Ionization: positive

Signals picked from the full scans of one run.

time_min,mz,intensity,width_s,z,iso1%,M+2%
3.62,597.154,2.4e1,3,-,-,-
3.64,130.160,2.3e1,3,-,-,-
3.64,159.972,1.1e1,3,-,-,-
3.65,186.959,3.8e1,9,-,-,-
3.67,114.970,1.2e1,9,-,-,-
3.67,102.014,5.1e0,8,-,-,-
3.67,113.017,4.1e0,5,-,-,-
3.68,110.019,1.4e1,9,-,-,-
3.68,393.147,1.0e1,4,-,-,-
3.68,126.960,5.2e0,4,-,-,-
3.69,212.169,2.2e1,3,-,-,-
3.70,112.956,1.2e1,6,-,-,-
3.70,773.208,3.5e1,2,-,-,-
3.70,263.145,1.5e1,4,-,-,-
3.73,158.003,2.4e1,8,-,-,-
3.73,112.014,1.2e1,8,-,-,-
3.73,139.985,4.1e0,4,-,-,-
3.74,115.965,1.5e1,9,-,-,-
3.74,182.962,8.1e0,5,-,-,-
3.75,145.927,1.5e1,5,-,-,-
3.76,158.003,2.4e1,8,-,-,-
3.76,208.944,8.1e0,3,-,-,-
3.77,110.016,1.0e1,8,-,-,-
3.78,184.967,7.1e0,6,-,-,-
3.78,130.004,7.0e0,5,-,-,-
3.80,600.117,2.3e1,2,-,-,-
3.80,683.077,2.2e1,4,-,-,-
3.80,629.125,1.8e1,4,-,-,-
3.80,605.098,1.5e1,4,-,-,-
3.81,924.137,2.5e1,4,-,-,-
3.81,725.062,1.2e1,5,-,-,-
3.81,926.107,8.1e0,4,-,-,-
3.81,1183.284,2.6e1,5,-,-,-
3.81,461.110,1.3e1,4,-,-,-
3.81,318.206,1.3e1,4,-,-,-
3.81,319.035,8.1e0,3,-,-,-
3.81,707.083,5.1e0,5,-,-,-
3.82,598.134,2.0e1,5,-,-,-
3.83,925.633,1.5e1,5,-,-,-
3.83,100.510,6.1e0,3,-,-,-
3.83,1765.402,4.1e0,5,-,-,-
3.84,117.934,7.1e0,4,-,-,-
3.84,318.534,5.1e0,5,-,-,-
3.85,933.274,8.1e0,2,-,-,-
3.86,596.144,1.3e1,4,-,-,-
3.86,112.020,1.1e1,4,-,-,-
3.86,112.956,7.1e0,4,-,-,-
3.86,406.171,3.5e1,5,-,-,-
3.87,422.162,3.9e1,4,-,-,-
3.87,570.655,5.1e0,5,-,-,-
3.88,1199.228,4.1e1,3,-,-,-
3.88,618.058,3.6e1,3,-,-,-
3.88,1185.246,1.1e1,4,-,-,-
3.88,143.962,6.1e0,11,-,-,-
3.89,1182.212,3.2e1,3,-,-,-
3.90,186.957,2.9e1,5,-,-,-
3.90,708.076,8.1e0,6,-,-,-
3.92,126.958,5.1e0,5,-,-,-
3.93,545.037,3.2e1,4,-,-,-
3.94,334.043,1.3e1,3,-,-,-
3.94,659.146,1.1e1,3,-,-,-
3.95,650.073,7.1e0,3,-,-,-
3.96,787.216,3.6e1,3,-,-,-
3.97,757.213,4.2e1,4,1,27,-
3.97,110.018,1.3e1,7,-,-,-
3.97,158.001,1.6e1,5,-,-,-
3.97,332.216,8.1e0,3,-,-,-
3.98,114.975,8.1e0,4,-,-,-
3.98,660.122,6.7e0,5,-,-,-
4.01,111.020,3.0e1,12,-,-,-
4.01,156.963,9.1e0,6,-,-,-
4.01,635.283,6.1e0,4,-,-,-
4.01,142.960,3.2e0,5,-,-,-
4.02,115.964,1.1e1,4,-,-,-
4.03,154.966,5.1e0,5,-,-,-
4.04,112.017,9.1e0,7,-,-,-
4.05,900.639,2.6e1,3,-,-,-
4.06,620.072,2.1e1,3,-,-,-
4.06,669.075,1.0e1,6,-,-,-
4.07,604.110,1.3e1,3,-,-,-
4.08,110.019,9.1e0,4,-,-,-
4.08,728.202,3.7e1,3,-,-,-
4.08,100.508,8.1e0,10,-,-,-
4.09,435.015,1.8e1,2,-,-,-
4.11,431.101,3.9e1,3,-,-,-
4.11,186.960,2.0e1,4,-,-,-
4.13,113.020,4.1e0,4,-,-,-
4.14,156.967,8.1e0,8,-,-,-
4.14,112.951,7.1e0,6,-,-,-
4.14,141.960,3.5e1,4,-,-,-
4.14,771.177,3.3e1,5,-,-,-
4.14,159.105,1.8e1,4,-,-,-
4.14,828.117,8.1e0,3,-,-,-
4.15,1130.279,3.4e1,4,-,-,-
4.15,117.935,7.1e0,5,-,-,-
4.16,659.093,2.1e1,3,-,-,-
4.16,620.070,1.5e1,4,-,-,-
4.17,330.555,3.3e1,4,-,-,-
4.17,901.165,1.4e1,2,-,-,-
4.17,337.050,5.2e0,6,-,-,-
4.18,660.074,1.2e1,5,-,-,-
4.18,112.015,1.2e1,3,-,-,-
4.18,1160.316,4.1e0,4,-,-,-
4.19,613.144,9.6e0,5,-,-,-
4.19,181.051,3.1e1,3,-,-,-
4.19,612.164,2.1e1,5,-,-,-
4.20,407.061,1.3e1,3,-,-,-
4.22,114.970,1.6e1,8,-,-,-
4.24,111.986,1.3e1,10,-,-,-
4.24,115.963,1.1e1,6,-,-,-
4.25,156.976,1.5e1,5,-,-,-
4.28,1837.416,4.1e1,3,-,-,-
4.29,529.046,4.1e1,3,-,-,-
4.29,1836.378,2.9e1,3,-,-,-
4.30,1246.249,1.9e1,3,-,-,-
4.30,945.152,1.5e1,3,-,-,-
4.30,112.018,1.4e1,4,-,-,-
4.30,537.219,8.1e0,2,-,-,-
4.32,158.005,2.3e1,6,-,-,-
4.33,279.174,2.7e1,3,-,-,-
4.33,117.936,1.1e1,6,-,-,-
4.34,818.210,1.2e1,2,-,-,-
4.34,100.509,1.1e1,7,-,-,-
4.34,131.967,3.0e0,3,-,-,-
4.36,111.021,3.7e1,8,-,-,-
4.36,110.016,1.3e1,8,-,-,-
4.36,182.985,6.1e0,5,-,-,-
4.38,536.229,2.6e1,4,-,-,-
4.38,433.129,1.4e1,3,-,-,-
4.40,664.069,2.0e1,5,-,-,-
4.40,177.057,1.0e1,5,-,-,-
4.40,114.973,7.1e0,4,-,-,-
4.41,677.069,1.2e1,4,-,-,-
4.42,786.186,3.7e1,3,-,-,-
4.42,559.057,2.6e1,4,-,-,-
4.42,373.237,1.8e1,3,-,-,-
4.42,732.647,1.2e1,3,-,-,-
4.42,420.560,7.1e0,4,-,-,-
4.42,154.963,3.0e0,6,-,-,-
4.43,801.191,4.3e1,3,-,-,-
4.43,340.045,2.8e1,4,-,-,-
4.43,724.095,2.0e1,3,-,-,-
4.43,843.117,1.9e1,4,-,-,-
4.43,1272.345,1.2e1,4,-,-,-
4.43,633.071,9.1e0,4,-,-,-
4.46,112.018,1.5e1,7,-,-,-
4.46,209.088,1.0e1,3,-,-,-
4.46,249.987,7.1e0,3,-,-,-
4.47,141.960,4.2e1,36,-,-,-
4.48,581.165,2.1e1,5,-,-,-
4.48,542.207,1.6e1,3,-,-,-
4.48,159.952,5.1e0,4,-,-,-
4.49,111.019,3.9e1,17,-,-,-
4.49,496.221,3.0e1,3,-,-,-
4.49,593.158,2.9e1,6,-,-,-
4.49,736.748,2.1e1,5,3,124,-
4.49,145.931,1.2e1,6,-,-,-
4.50,771.218,1.8e1,5,-,-,-
4.50,100.507,1.0e1,4,-,-,-
4.50,145.935,9.1e0,8,-,-,-
4.50,114.972,7.4e0,5,-,-,-
4.52,611.150,4.0e1,4,-,-,-
4.52,156.969,1.7e1,6,-,-,-
4.52,1366.292,1.2e1,4,-,-,-
4.52,738.070,6.1e0,4,-,-,-
4.53,777.082,2.9e1,3,-,-,-
4.53,111.986,1.9e1,6,-,-,-
4.53,235.174,9.0e0,5,-,-,-
4.54,332.219,3.7e1,2,-,-,-
4.54,358.301,1.1e1,4,-,-,-
4.54,117.938,8.1e0,6,-,-,-
4.55,279.169,3.5e1,3,-,-,-
4.55,154.989,1.5e1,5,-,-,-
4.57,651.050,4.1e0,4,-,-,-
4.58,627.193,9.1e0,3,-,-,-
4.58,678.081,6.1e0,4,-,-,-
4.59,840.114,2.8e1,3,-,-,-
4.59,159.964,1.5e1,6,-,-,-
4.59,115.968,1.2e1,4,-,-,-
4.59,163.038,9.1e0,4,-,-,-
4.60,142.957,6.1e0,5,-,-,-
4.61,363.137,2.7e1,3,-,-,-
4.61,102.019,1.0e1,5,-,-,-
4.62,163.133,4.2e1,3,-,-,-
4.62,356.229,4.2e1,3,-,-,-
4.63,342.218,3.9e1,4,-,-,-
4.63,154.985,1.0e1,4,-,-,-
4.63,111.982,1.4e1,6,-,-,-
4.63,143.960,9.1e0,2,-,-,-
4.64,577.148,4.1e1,7,-,-,-
4.64,565.152,1.8e1,6,-,-,-
4.65,638.162,4.1e0,6,-,-,-
4.66,323.131,1.9e1,4,-,-,-
4.66,171.991,1.0e1,5,-,-,-
4.68,609.180,3.5e1,3,-,-,-
4.68,578.162,1.4e1,6,-,-,-
4.68,114.971,1.2e1,5,-,-,-
4.68,318.180,1.1e1,3,-,-,-
4.68,375.003,1.1e1,5,-,-,-
4.68,149.028,4.1e0,6,-,-,-
